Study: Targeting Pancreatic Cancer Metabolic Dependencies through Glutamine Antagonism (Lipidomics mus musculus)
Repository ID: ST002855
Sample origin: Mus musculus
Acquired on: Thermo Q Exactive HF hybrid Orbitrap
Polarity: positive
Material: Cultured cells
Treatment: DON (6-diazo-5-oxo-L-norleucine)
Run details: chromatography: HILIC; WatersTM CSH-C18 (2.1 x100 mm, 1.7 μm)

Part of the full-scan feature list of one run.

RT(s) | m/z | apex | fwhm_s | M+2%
1044 | 836.7689 | 5.8e4 | 6 | -
1044 | 850.7851 | 4.1e4 | 6 | -
1044 | 521.4554 | 1.6e4 | 5 | -
1045 | 797.6620 | 1.2e5 | 8 | 16
1045 | 876.8008 | 5.2e4 | 11 | 26
1045 | 874.7852 | 1.6e4 | 15 | -
1047 | 823.6777 | 7.6e4 | 13 | -
1047 | 830.7225 | 3.1e4 | 13 | -
1047 | 369.3510 | 1.5e4 | 11 | -
1048 | 888.8003 | 5.2e4 | 14 | -
1049 | 856.7378 | 2.0e4 | 14 | -
1051 | 909.7645 | 6.6e4 | 6 | -
1051 | 824.6812 | 4.3e4 | 14 | -
1051 | 854.7797 | 4.1e4 | 6 | -
1051 | 895.8058 | 3.2e4 | 6 | -
1051 | 882.7535 | 1.7e4 | 14 | -
1052 | 935.7801 | 2.2e5 | 6 | -
1052 | 961.7959 | 2.0e5 | 6 | -
1052 | 1350.3705 | 1.0e5 | 5 | -
1052 | 868.7376 | 9.1e4 | 6 | -
1052 | 1391.3972 | 8.7e4 | 5 | -
1052 | 925.7243 | 4.8e4 | 6 | -
1052 | 899.7091 | 3.9e4 | 6 | -
1052 | 1355.3681 | 3.6e4 | 5 | -
1052 | 880.7954 | 3.0e4 | 8 | -
1052 | 921.8204 | 2.3e4 | 8 | -
1052 | 964.8319 | 2.3e4 | 5 | -
1052 | 978.8474 | 1.7e4 | 5 | -
1052 | 990.8473 | 1.6e4 | 5 | -
1053 | 795.7168 | 3.3e4 | 15 | -
1054 | 780.7068 | 1.3e5 | 6 | 16
1054 | 946.7845 | 6.0e4 | 8 | -
1054 | 779.6611 | 5.7e4 | 73 | -
1054 | 822.7363 | 4.7e4 | 6 | -
1054 | 754.6913 | 4.4e4 | 8 | -
1054 | 987.8116 | 4.2e4 | 8 | -
1054 | 724.6808 | 3.5e4 | 6 | -
1054 | 765.7074 | 2.7e4 | 6 | -
1054 | 752.7484 | 2.3e4 | 6 | -
1054 | 708.7225 | 2.0e4 | 5 | -
1054 | 785.6627 | 1.7e4 | 5 | -
1054 | 800.7126 | 1.5e4 | 13 | -
1056 | 806.7225 | 1.8e5 | 10 | -
1056 | 849.6935 | 4.2e4 | 17 | -
1056 | 811.6778 | 2.8e4 | 8 | -
1056 | 914.8161 | 2.7e4 | 17 | -
1057 | 885.7648 | 2.2e5 | 14 | -
1057 | 832.7382 | 1.4e5 | 11 | -
1057 | 928.8318 | 2.4e4 | 25 | -
1057 | 837.6936 | 1.8e4 | 10 | -
1057 | 875.7697 | 1.5e4 | 8 | -
1058 | 791.7231 | 3.3e4 | 11 | -
1058 | 700.6264 | 2.3e4 | 8 | -
1060 | 911.7804 | 1.7e5 | 11 | -
1060 | 937.7959 | 1.6e5 | 8 | -
1060 | 750.6965 | 4.2e4 | 14 | -
1060 | 901.7246 | 3.0e4 | 9 | -
1060 | 741.6534 | 2.3e4 | 5 | -
1060 | 940.8317 | 1.9e4 | 10 | -
1060 | 954.8473 | 1.7e4 | 18 | -
1060 | 966.8472 | 1.7e4 | 6 | -
1061 | 1425.3900 | 1.1e5 | 4 | -
1061 | 852.7431 | 9.8e4 | 8 | -
1061 | 1466.4170 | 9.2e4 | 5 | 97
1061 | 893.7697 | 8.5e4 | 6 | -
1061 | 1428.3876 | 6.7e4 | 5 | -
1061 | 826.7278 | 6.1e4 | 6 | -
1061 | 867.7543 | 4.9e4 | 5 | -
1061 | 875.7086 | 3.5e4 | 11 | -
1061 | 919.7854 | 3.3e4 | 9 | -
1061 | 934.7854 | 2.8e4 | 5 | -
1062 | 878.7585 | 4.3e4 | 12 | -
1062 | 776.7122 | 3.4e4 | 14 | -
1062 | 908.7691 | 3.1e4 | 6 | -
1062 | 817.7390 | 2.4e4 | 16 | -
1063 | 492.2625 | 1.9e4 | 30 | -
1063 | 351.2500 | 1.6e4 | 9 | -
1065 | 864.8002 | 2.2e5 | 7 | -
1065 | 878.8163 | 1.8e5 | 7 | 25
1065 | 549.4872 | 5.1e4 | 8 | -
1065 | 876.8009 | 4.6e4 | 8 | -
1065 | 841.6678 | 4.5e4 | 7 | -
1065 | 852.8010 | 3.6e4 | 6 | -
1065 | 911.6638 | 3.4e4 | 86 | -
1065 | 521.4557 | 3.0e4 | 7 | -
1065 | 614.1784 | 1.7e4 | 23 | -
1065 | 358.2429 | 1.5e4 | 51 | -
1065 | 764.7121 | 1.5e4 | 8 | -
1065 | 432.2799 | 1.5e4 | 103 | -
1065 | 602.9793 | 1.4e4 | 45 | -
1066 | 930.8472 | 1.8e5 | 9 | 21
1066 | 858.7537 | 6.8e4 | 14 | -
1066 | 902.8161 | 4.2e4 | 9 | -
1066 | 884.7692 | 4.1e4 | 12 | -
1066 | 575.5026 | 3.3e4 | 8 | -
1066 | 534.3267 | 2.5e4 | 31 | -
1066 | 523.4715 | 2.3e4 | 6 | -
1066 | 547.4718 | 2.2e4 | 6 | -
1066 | 385.2255 | 1.8e4 | 199 | -
1068 | 520.3111 | 2.8e4 | 94 | -
